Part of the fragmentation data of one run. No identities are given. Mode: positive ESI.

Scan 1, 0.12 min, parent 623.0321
Top (50-100%): 540.0033 623.0317
High (15-50%): 393.9622 455.9815 475.9887 477.9843 558.0150
Mid (4-15%): 287.9321 289.9282 290.9117 329.9469 331.9415 351.9488 353.9450 413.9686 415.9643 457.9786 478.9807 541.0059
Low (0-4%): 269.9206 333.9380 373.9540 395.9594

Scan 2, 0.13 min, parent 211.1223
Top (50-100%): 98.0228 138.0966 154.0441 211.1219
High (15-50%): 70.0221 114.0574 150.9407 155.1261 183.1230
Mid (4-15%): 72.8947 86.0560 110.0245 111.9893 125.0380 126.0455 127.0538 130.9305 132.9269 137.0402 139.1012 140.1123 149.9307 152.0428 153.0372 155.0502 166.0960 170.0740 194.0921

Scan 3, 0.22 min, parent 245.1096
Top (50-100%): 100.9720 118.9853 136.9987
High (15-50%): 101.9728 119.9874 120.9836
Mid (4-15%): 82.9568 98.9382 102.9323 102.9700 110.9697 116.9542 120.0465 137.9993 138.9957 142.0043 142.9880 143.0057 154.0450 161.0033 162.0058 179.0154 180.0157 200.9563
Low (0-4%): 83.9593 98.0239 100.9378 123.9943 124.9929 143.9973 146.8915 153.0365 160.0174 163.0055 176.9538 181.0117

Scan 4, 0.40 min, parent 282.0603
Top (50-100%): 210.0323 238.0667
High (15-50%): 182.0345 210.0692 239.0701 282.0612
Mid (4-15%): 98.9386 116.9502 211.0357 211.0704
Low (0-4%): 99.9420 178.9775 183.0363 194.0351 240.0715

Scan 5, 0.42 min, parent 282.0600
Top (50-100%): 210.0331 238.0669
High (15-50%): 182.0356 210.0691 282.0620
Mid (4-15%): 98.9384 116.9525 183.0370 211.0367 211.0743 239.0700
Low (0-4%): 102.9312 132.9265 134.9662 154.0352 158.9688 194.0367 195.0433 195.0646 222.0323 240.0717

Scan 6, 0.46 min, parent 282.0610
Top (50-100%): 210.0327 210.0692 238.0668
High (15-50%): 182.0356 282.0605
Mid (4-15%): 98.9377 183.0385 211.0356 211.0730
Low (0-4%): 110.0357 134.9686 150.9394 194.0377 195.0630 222.0376 223.0416 239.0705

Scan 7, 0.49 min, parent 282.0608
Top (50-100%): 210.0327 238.0672
High (15-50%): 98.9387 182.0353 210.0690 282.0605
Mid (4-15%): 116.9521 134.9651 195.0429 195.0631 211.0374 211.0717 239.0699
Low (0-4%): 138.9379 183.0364 194.0346

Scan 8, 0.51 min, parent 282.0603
Top (50-100%): 182.0344 210.0690 238.0661
High (15-50%): 210.0341 282.0602
Mid (4-15%): 98.9397 99.9420 116.9525 183.0412 195.0620 211.0367 239.0711
Low (0-4%): 211.0748

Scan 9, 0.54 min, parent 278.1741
Top (50-100%): 98.9383 116.9519
High (15-50%): 134.9649 182.0333 191.0629 210.0329 210.0697 238.0658
Mid (4-15%): 91.0154 117.0362 129.0369 132.9254 152.9786 155.0565 176.9793 178.0521 179.0575 194.9915 195.0628 204.0704 205.0769 218.0879 233.1132 235.0492 278.1730
Low (0-4%): 103.0195 105.0341 110.0367 150.9417 157.9830 158.9704 173.9614 203.0630

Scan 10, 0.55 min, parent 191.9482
Top (50-100%): 138.0352
High (15-50%): 110.0364
Mid (4-15%): 83.0194 123.0093
Low (0-4%): 69.0002 72.8955 98.0243 98.9376 109.0035 150.9393

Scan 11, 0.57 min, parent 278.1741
Top (50-100%): 98.9380 116.9522
High (15-50%): 134.9656 182.0354 238.0676
Mid (4-15%): 91.0155 105.0335 117.0366 129.0374 132.9272 150.9403 152.9788 155.0560 176.9837 178.0513 179.0578 191.0601 193.0755 194.9941 195.0631 203.0632 204.0681 205.0795 210.0313 210.0690 218.0904 233.1158 234.1185 237.0461 278.1730
Low (0-4%): 100.9416 127.0600 158.9700

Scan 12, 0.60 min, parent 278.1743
Top (50-100%): 98.9381
High (15-50%): 116.9517
Mid (4-15%): 91.0159 105.0326 117.0377 129.0384 134.9653 152.9782 155.0580 176.9845 179.0567 182.0371 191.0604 192.0681 193.0753 194.9910 195.0647 204.0697 205.0785 210.0334 210.0689 218.0865 233.1119 238.0662
Low (0-4%): 99.9417 130.9683 132.9268 150.9413 155.9448 158.9793 173.9589 178.0521 219.0905 222.0295 237.0433

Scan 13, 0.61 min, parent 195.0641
Top (50-100%): 138.0354
High (15-50%): 110.0361 123.0095 195.0639
Mid (4-15%): 83.0203 109.0044 132.9264 150.9398 154.0453
Low (0-4%): 69.0026 70.0219 72.8945 98.0229 98.9382 111.0200 111.0387 124.0788 139.0391 142.9240

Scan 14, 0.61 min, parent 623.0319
Top (50-100%): 540.0036 623.0319
High (15-50%): 393.9626 455.9819 475.9891 477.9842 558.0145
Mid (4-15%): 269.9202 289.9277 290.9130 291.9241 311.9333 329.9460 331.9419 333.9379 351.9488 353.9445 373.9565 413.9695 415.9652 457.9782 541.0063
Low (0-4%): 287.9326 395.9576

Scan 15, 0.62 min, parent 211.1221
Top (50-100%): 70.0217 98.0227 138.0973 154.0454 211.1222
High (15-50%): 72.0016 86.0563 110.0258 114.0576 125.0384 132.9262 150.9419 153.0355 155.1276 183.1239
Mid (4-15%): 98.9364 111.9925 114.9137 127.0569 130.9303 137.0404 139.1003 142.9231 155.0510 166.0947 167.1251 209.1084

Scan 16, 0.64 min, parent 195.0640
Top (50-100%): 138.0353
High (15-50%): 110.0365 123.0097 195.0635
Mid (4-15%): 83.0204 109.0046 132.9266 150.9398 154.0450
Low (0-4%): 69.0020 70.0222 70.9152 72.8940 81.0038 98.0235 108.0201 111.0198 111.0412 114.9128 124.0792 130.9314 139.0393 142.9240 153.0369 169.1057

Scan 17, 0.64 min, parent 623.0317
Top (50-100%): 540.0040 623.0319
High (15-50%): 393.9623 455.9817 475.9886 477.9845 558.0150
Mid (4-15%): 269.9199 289.9282 331.9420 333.9370 351.9499 353.9446 373.9545 395.9582 413.9697 415.9644 457.9772 541.0070
Low (0-4%): 287.9323 290.9121 329.9465 391.9675 478.9831

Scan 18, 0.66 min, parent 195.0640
Top (50-100%): 138.0354
High (15-50%): 110.0362 123.0098 195.0639
Mid (4-15%): 83.0202 109.0041 132.9265 150.9402
Low (0-4%): 69.0016 70.0238 70.9151 72.8941 90.9092 97.0020 98.0222 111.0211 111.0390 111.9497 114.9133 124.0789 139.0391 142.9231 154.0455 168.9541 169.1069

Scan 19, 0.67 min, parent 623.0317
Top (50-100%): 540.0034 623.0315
High (15-50%): 393.9616 455.9822 475.9888 477.9848 558.0145
Mid (4-15%): 269.9200 287.9327 289.9281 290.9124 291.9238 329.9452 331.9417 333.9369 351.9495 353.9457 373.9542 395.9579 413.9701 415.9652 457.9776 541.0067
Low (0-4%): 352.9336 391.9673 478.9826

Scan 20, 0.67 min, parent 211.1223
Top (50-100%): 70.0224 138.0961 154.0453 211.1227
High (15-50%): 86.0571 98.0228 114.0565 150.9391 183.1223
Mid (4-15%): 72.0020 72.8947 110.0245 111.9924 115.0606 123.0546 125.0423 127.0560 132.9276 148.9436 153.0375 155.0521 155.1251 166.0943 167.1003 167.1257 168.9550 184.1267 194.0961

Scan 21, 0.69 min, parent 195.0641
Top (50-100%): 138.0354
High (15-50%): 110.0363 123.0097 195.0635
Mid (4-15%): 83.0203 109.0044 132.9267 139.0377 150.9403 154.0455
Low (0-4%): 69.0018 70.0228 70.9153 72.8949 81.0036 90.9077 98.0220 111.0208 111.0386 114.9156 124.0786 142.9236 155.9446 169.1070

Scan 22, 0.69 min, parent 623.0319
Top (50-100%): 540.0037 623.0320
High (15-50%): 331.9420 393.9619 413.9687 455.9818 475.9899 477.9846 558.0140
Mid (4-15%): 269.9196 287.9321 289.9279 290.9116 351.9499 353.9455 373.9542 395.9588 415.9652 457.9779 541.0053
Low (0-4%): 125.9591 291.9234 311.9335 333.9383 349.9532 411.9741 478.9828

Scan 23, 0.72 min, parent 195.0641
Top (50-100%): 138.0354
High (15-50%): 110.0362 123.0097 195.0641
Mid (4-15%): 83.0209 132.9280 150.9399 154.0444
Low (0-4%): 69.0022 70.0221 70.9154 72.8948 81.0041 82.0104 97.0029 98.0233 108.0209 109.0041 111.0209 111.9496 114.9136 124.0782 139.0389 142.9256 155.9448 168.9529 169.1077

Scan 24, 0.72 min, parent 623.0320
Top (50-100%): 540.0030 623.0323
High (15-50%): 393.9621 455.9819 475.9886 477.9846 558.0146
Mid (4-15%): 125.9589 269.9204 287.9334 289.9277 291.9243 331.9424 351.9493 353.9458 373.9539 413.9698 415.9644 457.9789 541.0052
Low (0-4%): 290.9130 309.9381 311.9345 329.9468 333.9373 395.9575 478.9816

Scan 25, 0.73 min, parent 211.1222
Top (50-100%): 138.0966 154.0454 211.1217
High (15-50%): 70.0226 86.0578 98.0223 114.0575 132.9269 153.0367 183.1238
Mid (4-15%): 72.0052 90.9093 125.0388 126.0493 127.0542 130.9325 137.0435 139.0995 148.9424 150.9409 155.0527 155.1244 156.0509 165.0748 167.1299 191.9515

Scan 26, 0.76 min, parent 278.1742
Top (50-100%): 98.9384
High (15-50%): 116.9524 134.9654
Mid (4-15%): 105.0341 117.0350 150.9401 152.9773 155.0573 176.9794 178.0534 182.0353 191.0597 195.0631 203.0639 204.0690 210.0683 218.0877 233.1130 238.0680
Low (0-4%): 91.0143 99.9413 103.0188 118.0396 129.0401 132.9259 153.0417 158.9673 178.9749 192.0647 194.9915 205.0788 210.0334 231.0950 235.0461

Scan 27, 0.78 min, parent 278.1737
Top (50-100%): 98.9384 116.9518
High (15-50%): 134.9638 191.0616 205.0807
Mid (4-15%): 91.0161 105.0341 117.0344 132.9258 150.9384 152.9809 155.0574 158.9683 173.9568 176.9836 178.0500 182.0342 190.0538 192.0670 193.0802 194.9944 195.0633 204.0731 210.0697 218.0919 233.1113 234.9418 238.0679 278.1751
Low (0-4%): 129.0406 142.0447 210.0374 216.0115

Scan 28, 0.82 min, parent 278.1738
Top (50-100%): 98.9381
High (15-50%): 116.9520
Mid (4-15%): 91.0164 105.0338 117.0363 132.9257 134.9647 150.9375 155.0553 158.9678 173.9615 178.0510 191.0611 195.0641 204.0703 205.0790 210.0307 218.0878 233.1122 238.0643 278.1775
Low (0-4%): 92.0189 99.9401 115.0196 129.0376 138.0345 148.9888 152.9770 155.9483 176.9823 179.0588 182.0382 192.0686 193.0760 203.0614 219.0910

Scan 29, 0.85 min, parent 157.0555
Top (50-100%): 98.9379
High (15-50%): 70.0219 72.8950 116.9523 134.9662 155.0523
Mid (4-15%): 70.9168 71.9098 73.8971 82.0258 90.9114 127.0542 128.0580 130.0346 132.9285 150.9397 152.9788

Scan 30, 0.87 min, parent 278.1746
Top (50-100%): 98.9386
High (15-50%): 116.9516 134.9642
Mid (4-15%): 91.0123 105.0340 117.0372 132.9268 138.0342 150.9379 152.9788 155.0575 158.9663 176.9815 191.0608 194.9962 195.0630 204.0705 205.0764 210.0321 210.0718 218.0882 233.1114 238.0656
Low (0-4%): 114.9138 115.0198 129.0366 130.9681 173.9595 178.0503 179.0578 182.0353 192.0649 196.0016 216.0741

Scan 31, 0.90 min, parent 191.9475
Top (50-100%): 138.0354
High (15-50%): 110.0362 123.0098
Mid (4-15%): 83.0207
Low (0-4%): 69.0014 98.0229 98.9400 108.0207 109.0035 111.0196 116.9531 132.9277 135.0346 150.9399 163.0313

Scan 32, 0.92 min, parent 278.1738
Top (50-100%): 98.9384
High (15-50%): 116.9524 134.9659 191.0621
Mid (4-15%): 91.0158 105.0333 117.0389 129.0378 132.9261 152.9772 155.0557 176.9789 179.0604 182.0335 194.9924 195.0646 203.0621 204.0687 205.0791 210.0699 218.0880 233.1154 238.0662
Low (0-4%): 84.0400 103.0171 108.0107 115.0186 158.9701 178.0571 192.0635 210.0371 278.1740

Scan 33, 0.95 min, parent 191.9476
Top (50-100%): 138.0355
High (15-50%): 110.0364
Mid (4-15%): 83.0202 123.0096
Low (0-4%): 69.0018 81.0047 98.9408 109.0045 116.9514 130.9707 132.9298 139.0394 150.9392 163.0304

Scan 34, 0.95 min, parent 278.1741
Top (50-100%): 98.9386
High (15-50%): 116.9523 134.9660
Mid (4-15%): 91.0155 105.0345 117.0352 132.9254 150.9393 152.9798 155.0547 158.9692 176.9813 178.0526 179.0565 182.0316 191.0639 192.0675 194.9933 195.0634 203.0618 204.0697 205.0714 218.0870 233.1115 238.0643 278.1719
Low (0-4%): 84.0424 118.0387 165.0430 180.0617 217.0813 234.1129 235.0515

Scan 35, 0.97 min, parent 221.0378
Top (50-100%): 98.9381
High (15-50%): 108.0327 116.9517 134.9644 185.0571 186.0654
Mid (4-15%): 107.0245 152.9774
Low (0-4%): 71.9091 80.0075 102.9326 109.0362 117.9554 144.9802 158.9721 159.0498 170.0439 187.0660 221.0388

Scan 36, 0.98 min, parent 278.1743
Top (50-100%): 98.9382
High (15-50%): 116.9524 134.9646
Mid (4-15%): 91.0157 105.0335 117.0373 132.9289 150.9408 152.9775 155.0572 158.9694 176.9821 178.0520 182.0367 191.0625 193.0749 194.9920 203.0618 204.0683 205.0762 218.0853 233.1114
Low (0-4%): 99.9379 115.0203 129.0377 141.0430 179.0584 192.0675 195.0640 210.0326 210.0692 217.0796 238.0674 278.1736

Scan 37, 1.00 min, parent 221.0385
Top (50-100%): 98.9384 116.9520
High (15-50%): 108.0335 134.9651 185.0571 186.0647
Mid (4-15%): 99.9409 107.0243 152.9781 221.0372
Low (0-4%): 71.9084 80.0108 102.9352 120.9730 158.0427 159.0509 160.0546 168.0298 169.0368 187.0703

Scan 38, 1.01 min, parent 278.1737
Top (50-100%): 98.9379
High (15-50%): 116.9519 134.9658 191.0607
Mid (4-15%): 99.9416 101.8518 105.0355 129.0364 150.9411 152.9788 155.0561 158.9705 176.9823 179.0591 182.0379 192.0714 194.9951 195.0629 203.0631 205.0767 218.0875 219.0914 233.1132 238.0668
Low (0-4%): 115.0189 117.0346 132.9264 138.0345 173.9622 180.0148 193.0745 204.0695 210.0354 210.0691 217.0307 278.1750

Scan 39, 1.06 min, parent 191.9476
Top (50-100%): 138.0350
High (15-50%): 110.0359
Mid (4-15%): 109.0051 123.0095
Low (0-4%): 69.0024 81.0046 83.0207 111.0199 116.9515 132.9270 134.9653 136.0201 150.9400

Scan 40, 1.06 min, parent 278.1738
Top (50-100%): 98.9384
High (15-50%): 116.9518 134.9661
Mid (4-15%): 105.0340 117.0364 152.9796 155.0558 176.9815 178.0518 191.0614 192.0668 203.0618 204.0682 205.0793 218.0865 233.1109 238.0672
Low (0-4%): 91.0163 99.9426 100.9348 115.0213 132.9268 142.9209 150.9400 158.9742 179.0587 182.0347 193.0778 194.9975 195.0624 210.0691 237.0443

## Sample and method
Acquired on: impact HD
Run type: pooled QC
Dataset: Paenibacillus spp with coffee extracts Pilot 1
